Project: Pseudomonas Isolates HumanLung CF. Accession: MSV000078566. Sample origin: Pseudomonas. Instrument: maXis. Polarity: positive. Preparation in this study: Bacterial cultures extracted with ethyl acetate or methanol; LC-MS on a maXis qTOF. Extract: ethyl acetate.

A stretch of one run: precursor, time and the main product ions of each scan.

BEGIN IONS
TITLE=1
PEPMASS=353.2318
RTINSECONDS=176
353.2291 100
351.2081 14
337.1306 8
219.0994 7
351.6520 7
294.0783 6
292.9534 6
221.0945 6
250.8680 6
209.9404 5
218.1812 5
259.9716 5
312.0217 5
332.1660 5
336.1851 5
290.0354 5
245.7669 5
256.0948 5
END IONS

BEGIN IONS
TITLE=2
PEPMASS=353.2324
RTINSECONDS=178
353.2273 100
351.2137 18
212.7578 8
218.1722 8
59.9833 8
325.1322 8
225.1392 8
169.1020 8
317.2093 8
160.1398 7
341.2344 7
159.8856 7
285.9765 7
122.1610 7
292.0616 7
326.1231 7
210.8955 6
236.0730 6
END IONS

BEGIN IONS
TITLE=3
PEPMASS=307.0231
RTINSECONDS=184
307.0199 100
219.9887 30
261.0153 22
203.0256 21
305.1853 15
305.1595 10
75.1086 10
193.9901 9
274.9448 9
288.1275 8
256.8053 8
263.0268 8
292.7935 8
172.1873 8
244.9441 8
252.9428 8
212.9203 7
254.9657 7
END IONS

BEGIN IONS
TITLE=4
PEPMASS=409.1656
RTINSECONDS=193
409.1596 100
244.9660 9
389.1517 9
304.1884 8
219.8862 8
280.1256 8
244.1593 7
407.1793 7
235.0818 7
363.1923 7
157.0031 7
372.1385 7
386.0415 7
167.0464 7
183.0609 7
350.2208 7
127.0808 6
207.0417 6
END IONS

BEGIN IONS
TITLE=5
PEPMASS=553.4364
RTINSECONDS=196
310.2699 100
311.2729 31
266.1496 16
312.2729 10
472.5184 8
226.9552 7
476.2626 6
467.0201 6
267.1481 6
288.2830 6
372.1270 6
534.2109 6
206.0351 5
329.1414 5
270.1884 5
223.8337 5
309.1290 5
419.0115 5
END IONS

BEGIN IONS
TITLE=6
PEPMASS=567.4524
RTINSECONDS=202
310.2708 100
311.2686 43
280.1653 19
312.2747 14
304.2854 12
429.0614 11
281.1642 10
270.1980 9
466.8994 8
487.2279 6
278.1475 6
311.3401 6
464.9753 6
308.1644 6
362.9229 6
344.2477 6
258.8627 6
309.1253 6
END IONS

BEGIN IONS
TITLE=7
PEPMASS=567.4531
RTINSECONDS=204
310.2702 100
311.2749 16
280.1675 15
288.2896 7
343.0601 6
277.1802 6
283.1138 6
385.1857 6
128.9786 5
452.3246 5
197.2068 5
281.1921 5
173.0840 5
279.1539 5
282.1672 5
304.9591 5
238.9587 5
312.2853 5
END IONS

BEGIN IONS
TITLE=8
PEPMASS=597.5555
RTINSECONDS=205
310.2719 100
311.2701 33
332.3076 13
342.8835 12
276.1273 11
527.0175 10
377.8487 10
244.2724 10
410.1719 10
163.1884 9
226.1138 9
316.1086 9
419.2683 9
213.1091 9
481.0293 9
559.9844 9
190.0448 8
541.3047 8
END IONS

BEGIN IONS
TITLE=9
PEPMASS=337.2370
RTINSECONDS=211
337.2343 100
335.2210 11
323.2267 8
124.1063 8
191.1821 8
146.0496 8
334.3018 7
268.1189 7
227.1441 7
270.2734 7
284.3272 7
163.0512 7
282.1339 7
119.0888 7
193.0961 6
282.2776 6
289.1518 6
284.0857 6
END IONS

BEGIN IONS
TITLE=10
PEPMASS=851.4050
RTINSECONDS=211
437.1929 100
438.1957 34
439.2013 10
END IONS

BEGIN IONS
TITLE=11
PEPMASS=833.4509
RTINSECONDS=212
437.1919 100
438.1964 35
439.1971 12
292.1664 11
561.3461 9
294.1828 5
419.2339 5
293.1604 5
392.0144 5
606.1603 4
305.8703 4
629.1928 4
END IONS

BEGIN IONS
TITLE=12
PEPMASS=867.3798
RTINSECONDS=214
453.1667 100
454.1698 36
455.1662 17
END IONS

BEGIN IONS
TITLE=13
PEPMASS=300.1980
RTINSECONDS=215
258.1482 100
158.0568 84
202.0503 84
159.0654 82
172.0775 76
76.8847 64
213.2105 62
298.2127 59
258.2515 58
93.9157 51
184.0770 51
144.0414 50
188.0730 50
135.0791 49
160.0819 49
226.1224 49
209.2028 46
283.1806 46
END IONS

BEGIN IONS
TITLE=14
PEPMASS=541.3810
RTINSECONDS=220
272.2008 100
270.1846 91
273.2027 25
271.1879 23
END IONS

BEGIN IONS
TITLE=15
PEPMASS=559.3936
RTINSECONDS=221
288.1933 100
272.1994 82
270.1846 32
273.2010 30
289.1976 15
292.1655 12
271.1845 7
271.2291 7
294.1830 7
437.1913 7
286.1783 6
242.9240 5
293.1722 5
227.2008 5
291.2122 5
285.2045 5
294.2135 5
293.2087 5
END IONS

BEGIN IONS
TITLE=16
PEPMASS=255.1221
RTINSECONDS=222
186.0537 100
253.2164 48
169.1307 36
172.0735 28
111.0043 26
202.0901 26
141.8317 24
200.0700 24
184.0691 18
101.9315 17
219.0638 17
58.0484 17
175.0622 17
209.1934 17
169.0491 16
134.1014 16
226.9192 16
227.0841 16
END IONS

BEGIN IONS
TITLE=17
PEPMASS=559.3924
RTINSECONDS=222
272.1999 100
288.1935 77
270.1838 63
273.2039 23
292.1654 18
289.1971 13
286.2766 10
285.2027 10
499.1600 8
294.1793 8
437.1881 8
293.2034 7
74.0433 7
281.8966 6
144.0463 6
260.7871 6
286.3056 6
288.2930 6
END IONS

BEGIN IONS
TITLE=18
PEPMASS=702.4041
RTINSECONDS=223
288.1941 100
437.1946 80
289.1982 22
438.1943 16
285.1766 9
285.2090 8
348.0867 7
259.9620 7
286.1888 7
287.1811 6
255.9611 6
436.3293 6
303.9386 6
346.0666 6
568.3632 6
395.2711 5
312.2854 5
265.0327 5
END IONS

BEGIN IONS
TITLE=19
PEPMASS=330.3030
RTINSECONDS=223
330.2988 100
270.2755 12
188.0695 6
211.0979 6
172.0750 6
200.1065 6
99.1306 6
200.0671 6
307.1067 6
102.0902 5
149.1314 5
284.1733 5
288.2929 5
328.1865 5
289.9032 5
242.1061 5
189.1324 5
191.1682 5
END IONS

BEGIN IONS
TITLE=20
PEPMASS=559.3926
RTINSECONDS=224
272.1997 100
288.1954 98
289.1949 29
270.1817 26
273.2041 18
286.2727 15
294.1770 12
271.1908 11
292.1657 11
285.1966 9
290.1976 9
274.2084 8
287.2802 8
286.1752 7
437.1831 7
232.7740 6
287.1847 6
162.8885 6
END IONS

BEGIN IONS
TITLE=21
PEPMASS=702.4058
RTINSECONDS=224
437.1929 100
288.1957 98
289.1963 18
284.2007 9
438.1958 9
172.0854 7
104.8652 7
266.0085 7
135.0038 6
370.8575 6
239.7621 6
289.0163 6
255.2548 6
571.1318 6
105.9907 6
285.1865 6
314.1128 6
260.9059 5
END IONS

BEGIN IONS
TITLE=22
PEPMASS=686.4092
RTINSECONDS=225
272.1993 100
270.1840 26
273.2021 12
271.1862 9
END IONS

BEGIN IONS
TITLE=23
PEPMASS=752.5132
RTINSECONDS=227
437.1931 100
438.1967 34
337.2337 13
439.1960 8
END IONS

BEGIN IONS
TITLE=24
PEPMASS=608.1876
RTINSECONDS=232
338.3029 100
608.1823 40
339.3074 19
349.0247 14
294.1852 12
337.2338 11
437.1946 11
421.1644 9
367.0398 9
159.8831 7
310.2788 7
437.1440 7
401.1350 7
339.3785 6
263.0281 6
559.1038 6
296.3379 6
303.1549 6
END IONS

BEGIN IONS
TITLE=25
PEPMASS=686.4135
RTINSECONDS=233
272.2002 100
273.2031 17
270.1844 11
437.1889 10
271.1915 9
274.1984 9
272.2863 7
544.1317 5
263.1410 5
516.4778 5
266.9503 5
666.7794 4
223.7561 4
543.9692 4
439.2056 4
END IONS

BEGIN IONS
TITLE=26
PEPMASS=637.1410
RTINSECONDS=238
338.3031 100
320.1873 38
339.3068 38
637.1354 31
289.0128 18
260.1642 12
321.1832 12
276.9312 10
415.1188 10
536.0975 10
340.3389 9
318.7000 9
334.1566 9
417.1487 8
340.3683 8
492.1162 8
315.2321 8
490.2284 8
END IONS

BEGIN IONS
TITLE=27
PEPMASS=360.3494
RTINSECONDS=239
360.3459 100
358.2324 15
226.9462 14
298.3094 11
300.3246 11
99.0990 11
198.0853 11
349.0712 10
272.2068 10
211.0634 9
255.0738 9
340.2835 9
158.9613 8
301.3219 8
175.0792 8
318.1794 8
340.2248 8
342.3362 8
END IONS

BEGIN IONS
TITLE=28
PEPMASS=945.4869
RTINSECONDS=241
630.1638 100
648.1674 22
631.1617 19
632.1777 15
628.1449 15
649.1740 12
528.7446 10
634.8585 10
789.7468 10
632.2554 9
839.8565 9
140.1871 8
259.1573 8
857.9081 8
159.1092 8
537.0953 8
538.3179 8
886.9803 8
END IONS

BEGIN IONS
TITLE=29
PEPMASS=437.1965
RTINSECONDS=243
437.1933 100
154.9481 7
254.0167 5
390.3380 5
350.1091 5
294.1228 4
357.3500 4
366.9292 4
350.8019 4
375.8362 4
74.0673 4
270.2701 4
339.3043 4
349.9974 4
112.0945 4
281.0355 4
316.3173 4
399.2408 4
END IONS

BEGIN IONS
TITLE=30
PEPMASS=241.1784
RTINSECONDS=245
241.1751 100
109.1106 12
216.0060 11
66.0468 9
145.0055 8
188.0205 8
214.0105 8
193.1182 7
173.0867 7
159.0617 7
170.0505 7
186.9879 7
152.0100 7
226.9672 6
224.2282 5
END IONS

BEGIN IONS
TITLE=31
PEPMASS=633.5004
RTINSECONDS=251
338.3034 100
339.3062 20
320.1957 14
260.1636 11
276.9323 7
319.1794 6
340.3096 6
536.0848 6
534.0919 6
340.2247 5
316.3172 5
298.2111 5
175.0633 4
294.9439 4
242.1651 4
END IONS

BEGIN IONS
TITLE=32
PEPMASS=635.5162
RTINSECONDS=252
338.3026 100
260.1666 35
339.3059 21
320.1959 16
536.0916 15
318.1804 11
289.0072 9
321.1993 7
538.0869 7
415.1112 7
276.9272 7
261.1629 6
294.9373 6
534.0652 5
366.0299 5
280.3284 5
77.9139 5
242.1617 5
END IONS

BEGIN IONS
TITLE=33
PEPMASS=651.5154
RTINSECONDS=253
338.3022 100
285.9193 11
336.1945 10
337.1194 10
339.3040 10
338.2419 9
485.8408 8
629.0574 8
230.9379 7
337.1772 7
348.3500 7
349.0340 7
570.0573 7
134.9991 7
582.8550 7
135.0176 7
528.8271 7
560.7486 7
END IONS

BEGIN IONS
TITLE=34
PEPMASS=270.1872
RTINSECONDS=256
270.1842 100
172.0757 24
185.0791 24
233.1899 16
140.1117 15
210.2141 15
268.2261 15
100.8615 14
242.9581 14
173.0812 14
183.0957 14
169.0451 13
186.0827 13
189.0748 13
159.0684 13
231.8822 13
213.9403 13
219.9833 13
END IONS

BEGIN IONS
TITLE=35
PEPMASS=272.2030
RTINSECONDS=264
272.1996 100
270.1851 47
185.0791 17
186.0555 15
159.0653 11
175.0642 10
146.0594 10
172.0701 10
225.0770 8
144.0585 7
196.0243 7
216.0180 7
73.8860 7
229.2243 7
162.9701 6
156.9660 6
174.0553 6
184.0694 6
END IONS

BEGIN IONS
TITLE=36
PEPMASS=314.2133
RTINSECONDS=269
314.2119 100
312.2308 22
312.1927 9
159.0659 7
130.0669 4
172.0744 4
185.0801 3
158.0577 3
297.3310 3
296.2936 2
261.9291 2
225.8505 2
211.1068 2
273.1783 2
196.0770 2
221.9089 2
185.1803 2
270.9182 2
END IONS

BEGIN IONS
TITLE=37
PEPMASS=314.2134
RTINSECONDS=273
312.2297 100
314.2111 95
296.2946 34
159.0660 28
312.1902 24
172.0739 11
188.0670 11
175.0624 10
296.3292 9
139.0635 8
259.0839 7
134.8490 7
211.0063 7
289.0267 6
160.0419 6
54.9941 6
162.0530 6
174.0583 6
END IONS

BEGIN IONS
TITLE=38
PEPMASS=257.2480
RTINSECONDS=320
175.0614 100
186.0533 58
257.2443 41
141.1264 27
242.0969 27
146.0616 26
127.8782 26
188.0692 24
200.0924 24
211.0228 24
147.0665 23
166.1911 23
156.0323 22
203.0047 22
195.9236 22
201.8893 22
255.1150 22
176.0677 21
END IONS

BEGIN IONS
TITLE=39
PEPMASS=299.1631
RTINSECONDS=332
299.1611 100
257.2456 42
250.1154 34
159.0668 30
181.9829 30
155.1661 28
185.0827 25
259.1477 25
297.1729 25
243.7839 24
128.0358 24
172.0736 23
239.2325 23
126.8341 22
129.9747 22
134.9414 22
162.9063 22
175.0585 22
END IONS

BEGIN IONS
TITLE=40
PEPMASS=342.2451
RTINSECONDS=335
342.2429 100
299.1609 19
198.0918 13
172.0751 12
175.0598 11
210.0961 8
106.0523 7
305.3486 7
162.0575 7
229.9203 7
202.0860 7
247.9177 7
132.0437 7
91.0419 7
214.8379 7
308.1014 7
159.0681 6
149.8954 6
END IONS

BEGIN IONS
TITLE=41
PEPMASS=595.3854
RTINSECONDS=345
595.3779 100
244.1634 10
234.8614 9
113.0932 9
310.2041 8
83.9124 8
332.1410 8
510.2664 8
575.3962 8
552.7947 7
261.2213 7
549.3244 7
592.4301 7
450.2498 7
532.9311 7
313.2181 7
449.1907 7
521.2510 7
END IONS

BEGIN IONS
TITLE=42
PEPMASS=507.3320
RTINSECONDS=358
507.3265 100
304.1895 4
505.3400 4
155.0621 4
336.6889 3
470.9153 3
140.0860 3
227.1201 3
215.1296 3
232.1310 3
178.0296 3
185.0786 3
365.1059 3
175.0950 3
303.1737 3
364.2016 3
302.1859 3
332.0198 2
END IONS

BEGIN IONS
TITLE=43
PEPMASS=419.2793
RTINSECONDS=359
419.2750 100
351.9954 5
369.6669 5
354.1076 4
307.1486 4
328.0954 4
215.9241 4
281.1455 4
294.9388 4
220.2610 4
393.0550 4
281.0254 4
235.9449 4
293.1272 4
293.1677 4
331.1189 4
273.0477 4
350.1640 4
END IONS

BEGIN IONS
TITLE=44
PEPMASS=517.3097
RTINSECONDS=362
517.3052 100
499.2942 71
481.2828 36
515.2865 33
500.2943 32
497.2779 26
313.0904 24
498.2816 23
301.0974 20
341.1299 18
300.0846 16
315.1096 14
482.2860 14
330.0972 13
314.1051 13
383.1727 13
479.2661 12
251.1328 12
END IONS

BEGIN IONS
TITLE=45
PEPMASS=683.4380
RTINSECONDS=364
683.4313 100
490.8586 12
226.9524 11
315.2038 11
212.0649 10
621.8434 10
307.1629 10
663.1530 10
521.8962 9
526.4196 9
681.4074 9
611.3300 9
308.1588 9
530.0917 8
537.7741 8
616.2939 8
283.1845 8
257.0671 8
END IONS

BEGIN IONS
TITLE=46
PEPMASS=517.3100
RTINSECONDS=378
517.3053 100
499.2926 80
481.2853 26
500.2966 23
300.0886 14
301.0968 11
501.2988 11
313.0941 11
482.2858 10
383.1755 10
327.1150 9
385.1856 8
315.1082 7
242.1520 7
355.1432 7
483.2949 6
401.1816 6
411.2021 5
END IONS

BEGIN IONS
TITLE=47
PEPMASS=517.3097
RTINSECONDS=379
499.2941 100
517.3051 83
500.2974 47
481.2810 25
300.0882 14
327.1119 13
482.2877 9
501.3038 9
341.1252 9
313.0953 8
439.2348 8
301.0933 7
355.1468 7
385.1912 7
383.1748 6
317.0901 6
314.0996 5
328.1166 5
END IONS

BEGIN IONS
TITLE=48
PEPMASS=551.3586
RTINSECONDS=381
551.3542 100
351.0968 3
527.4886 3
267.1069 3
301.1393 3
332.9829 3
259.1418 3
188.0644 3
477.6929 3
424.9303 3
497.9284 3
214.1213 2
350.8993 2
351.1266 2
513.2463 2
536.2851 2
465.2446 2
531.3708 2
END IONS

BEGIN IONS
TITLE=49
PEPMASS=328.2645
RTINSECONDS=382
328.2627 100
326.2451 26
159.0693 19
285.2775 9
172.0760 9
184.0736 9
175.0613 7
326.2115 7
325.6893 6
202.0819 6
299.9355 6
326.0844 6
116.8652 6
188.0753 5
233.0690 5
288.1651 5
318.7002 5
212.0708 5
END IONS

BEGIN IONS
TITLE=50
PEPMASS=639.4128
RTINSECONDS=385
639.4063 100
311.2534 9
582.8668 7
171.1502 7
603.8372 7
601.6342 7
243.1327 6
568.8392 6
569.3376 6
116.0879 6
155.1096 6
637.4663 6
493.2781 6
337.1937 6
498.8085 6
548.7660 5
337.0987 5
521.9153 5
END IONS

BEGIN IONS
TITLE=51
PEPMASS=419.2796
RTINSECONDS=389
419.2754 100
293.1329 4
380.8875 3
121.0665 3
178.1095 3
286.2714 3
282.9495 3
289.1557 3
334.0005 3
365.2092 3
275.9393 3
317.1500 3
385.0031 3
389.7257 2
158.9591 2
216.2492 2
270.2935 2
288.0335 2
END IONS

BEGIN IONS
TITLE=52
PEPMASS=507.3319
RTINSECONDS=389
507.3262 100
304.1900 16
505.3423 7
200.1013 6
111.0460 5
496.3228 5
365.1940 5
381.1982 5
422.2278 4
215.0833 4
304.8938 4
505.3886 4
228.1922 4
251.1144 4
183.0909 4
243.1170 4
393.8451 4
419.9781 4
END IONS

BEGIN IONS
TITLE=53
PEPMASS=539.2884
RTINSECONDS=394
525.3077 100
411.2079 86
437.2198 50
313.0967 47
300.0891 44
383.1740 40
451.2254 38
423.2070 37
322.0733 35
329.0924 31
524.2957 28
175.1403 24
465.2631 24
481.8383 24
300.1109 23
410.2053 22
437.2996 22
455.2209 22
END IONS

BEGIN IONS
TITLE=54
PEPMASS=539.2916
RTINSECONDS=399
525.3078 100
411.2043 66
313.0941 45
329.0922 35
300.0869 31
451.2344 30
383.1736 30
437.2165 27
507.2983 23
410.1967 23
509.3081 21
523.2927 21
427.1962 20
353.1167 19
354.1317 16
312.0897 16
425.2216 15
539.2867 15
END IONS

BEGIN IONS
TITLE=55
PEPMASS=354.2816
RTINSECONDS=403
354.2791 100
352.2594 13
133.0899 9
78.0196 9
184.0831 8
196.0328 8
288.9225 7
186.0860 7
206.0756 7
187.1407 7
322.3838 7
137.0765 7
159.0656 7
330.0489 7
208.1947 6
325.1836 6
317.1218 6
161.8875 6
END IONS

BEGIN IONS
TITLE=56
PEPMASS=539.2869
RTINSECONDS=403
525.3116 100
313.0982 74
411.2051 66
437.2211 54
383.1785 37
300.0868 33
409.1910 33
329.0905 28
299.0768 27
312.0857 27
423.2071 26
367.1374 25
523.2958 24
339.1124 22
326.1015 20
301.0958 20
283.2629 19
509.3162 18
END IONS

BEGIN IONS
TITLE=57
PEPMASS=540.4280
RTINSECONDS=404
525.3090 100
313.0963 44
411.2060 42
437.2185 32
526.3116 27
301.0926 16
540.4270 16
383.1700 15
451.2361 15
409.1881 14
410.1953 14
329.0935 13
300.0905 12
312.0842 12
297.1010 12
338.1035 11
340.3216 11
424.2151 11
END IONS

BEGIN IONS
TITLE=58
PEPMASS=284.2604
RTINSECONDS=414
188.0730 100
175.0595 87
186.0518 69
284.2571 66
191.0637 47
183.0662 42
112.9640 40
280.0489 40
126.0712 38
176.0704 38
186.0938 38
187.0593 38
111.1175 37
200.0676 37
174.0630 36
250.8333 36
268.1683 36
205.0680 33
END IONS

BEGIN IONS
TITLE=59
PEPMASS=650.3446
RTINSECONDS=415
349.1741 100
350.1762 23
647.5612 12
233.1688 9
384.9671 9
351.1793 9
367.1836 9
178.0083 8
368.2146 8
337.7410 8
375.9557 8
647.2676 8
291.1479 8
360.2481 8
324.1466 8
648.4846 8
305.9781 8
588.2430 7
END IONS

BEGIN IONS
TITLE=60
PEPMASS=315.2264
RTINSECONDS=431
315.2234 100
313.2054 13
264.1270 10
313.3568 9
175.0611 9
296.3293 9
253.9189 6
137.0252 6
242.0758 6
291.8925 6
311.2777 6
160.1554 6
227.0546 6
244.1294 6
262.8739 6
296.1948 6
158.0573 6
290.0733 6
END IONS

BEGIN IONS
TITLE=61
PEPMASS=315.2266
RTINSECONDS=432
315.2251 100
313.2086 19
272.2934 11
175.0606 10
117.0692 9
188.0723 7
264.1296 6
273.2961 5
313.3614 5
160.0474 5
272.1617 5
138.0358 5
257.1875 5
254.7887 5
233.9786 5
189.0873 5
213.1911 5
250.9004 5
END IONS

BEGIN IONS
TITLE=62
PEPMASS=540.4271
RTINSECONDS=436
507.3008 100
525.3085 75
313.0979 44
411.2074 40
540.4298 33
383.1702 31
266.1535 28
509.3161 26
300.0826 21
427.2003 21
437.2198 20
526.3140 18
395.1716 18
423.2076 18
348.1245 18
508.3009 16
270.2734 15
339.1032 15
END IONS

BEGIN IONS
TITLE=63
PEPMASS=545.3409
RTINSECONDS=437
545.3350 100
527.3266 70
543.3193 49
525.3094 33
507.2992 28
528.3284 23
509.3145 21
508.3017 19
526.3112 16
510.3157 12
313.0964 11
341.1248 10
301.0952 10
182.0594 8
411.2050 8
423.2043 7
327.1103 7
266.1538 7
END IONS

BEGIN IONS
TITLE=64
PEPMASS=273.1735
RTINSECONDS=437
273.1711 100
180.0660 7
264.1624 7
166.0599 6
193.1073 5
221.1066 5
75.9266 5
151.0524 5
158.0571 5
186.0913 5
200.0758 5
159.0456 5
150.0466 5
222.0484 4
150.0686 4
228.1199 4
202.1178 4
215.1065 4
END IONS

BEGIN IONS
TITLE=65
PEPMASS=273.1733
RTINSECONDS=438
273.1710 100
159.0471 11
120.0435 7
165.0697 6
173.0671 4
174.0479 4
127.9189 4
175.0623 4
158.0573 4
171.0666 3
222.1185 3
264.1668 3
160.1326 3
71.9558 3
156.0623 3
168.0483 3
154.0653 3
171.0458 3
END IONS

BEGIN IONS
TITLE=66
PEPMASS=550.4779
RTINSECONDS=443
548.4655 100
219.1725 74
270.2784 53
220.1764 16
547.3414 15
314.1013 12
550.4780 10
289.1420 10
530.3292 10
548.3478 9
493.3172 9
529.3318 9
304.1922 8
271.2859 8
329.1202 8
375.1157 8
193.1129 7
261.1796 7
END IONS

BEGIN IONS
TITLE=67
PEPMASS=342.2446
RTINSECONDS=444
342.2418 100
340.2255 28
339.3669 15
273.1786 11
172.0857 10
45.0047 9
209.0392 9
92.9350 9
113.9624 9
340.6882 9
200.1068 8
154.0036 8
338.0962 8
286.1857 7
327.2206 7
304.1401 7
340.3626 7
223.0873 7
END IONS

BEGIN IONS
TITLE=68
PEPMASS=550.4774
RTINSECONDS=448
548.4660 100
270.2776 58
219.1738 24
550.4715 14
271.2810 14
512.3272 11
547.3445 9
511.3232 8
343.1364 8
270.1888 7
301.0947 7
288.2890 7
220.1748 7
530.3339 6
475.3909 6
529.3267 6
302.2036 6
353.1316 5
END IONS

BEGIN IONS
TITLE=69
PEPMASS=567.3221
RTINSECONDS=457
551.3248 100
313.0971 60
312.0868 59
553.3362 57
423.2030 53
535.3331 47
552.3312 43
567.3147 38
329.0982 34
337.0991 31
301.0978 30
536.3259 25
463.2386 25
533.3110 25
391.1443 25
450.2265 23
505.3065 20
339.1150 20
END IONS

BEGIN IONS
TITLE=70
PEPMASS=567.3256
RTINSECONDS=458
553.3410 100
551.3229 88
313.0990 66
423.2018 47
535.3301 45
449.2220 43
322.0701 38
552.3250 35
353.1354 31
533.3112 31
146.0589 28
422.2021 28
383.1678 27
463.2307 27
196.0771 26
339.0722 26
299.0771 25
536.3290 24
END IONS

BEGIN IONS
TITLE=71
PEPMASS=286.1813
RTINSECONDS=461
286.1794 100
258.1449 4
175.0632 3
267.1581 3
256.1501 3
265.1558 3
173.0634 2
237.1218 2
283.9453 2
168.2136 2
146.0585 2
150.0711 2
164.0582 2
151.0232 2
222.8499 2
242.1353 2
79.9790 2
116.1093 2
END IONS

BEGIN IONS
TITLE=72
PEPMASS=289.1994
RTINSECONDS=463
175.0630 100
289.1977 93
287.1837 57
286.1805 38
273.2191 36
189.0699 31
230.1289 30
160.1352 25
229.7668 23
186.0534 21
287.0737 21
176.0687 20
140.1059 20
189.0918 20
248.1593 20
138.8737 19
203.0901 19
175.9783 18
END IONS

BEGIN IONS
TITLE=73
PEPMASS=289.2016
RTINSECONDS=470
289.1974 100
287.1822 96
175.0634 41
286.1837 23
187.0615 22
266.1642 15
225.1306 15
287.6899 14
278.1645 13
137.1089 12
286.8896 12
130.0725 12
169.0842 12
174.0540 12
146.0603 11
152.9855 11
144.0982 11
164.0742 11
END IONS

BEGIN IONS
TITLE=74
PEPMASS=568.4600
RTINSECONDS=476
553.3428 100
411.2056 78
313.0956 75
535.3270 38
465.2522 36
300.0847 35
314.1063 33
554.3442 31
423.2036 27
339.1145 25
568.4555 25
301.0955 23
551.3229 23
424.2133 21
337.0928 19
412.2080 19
552.3354 18
365.1334 18
END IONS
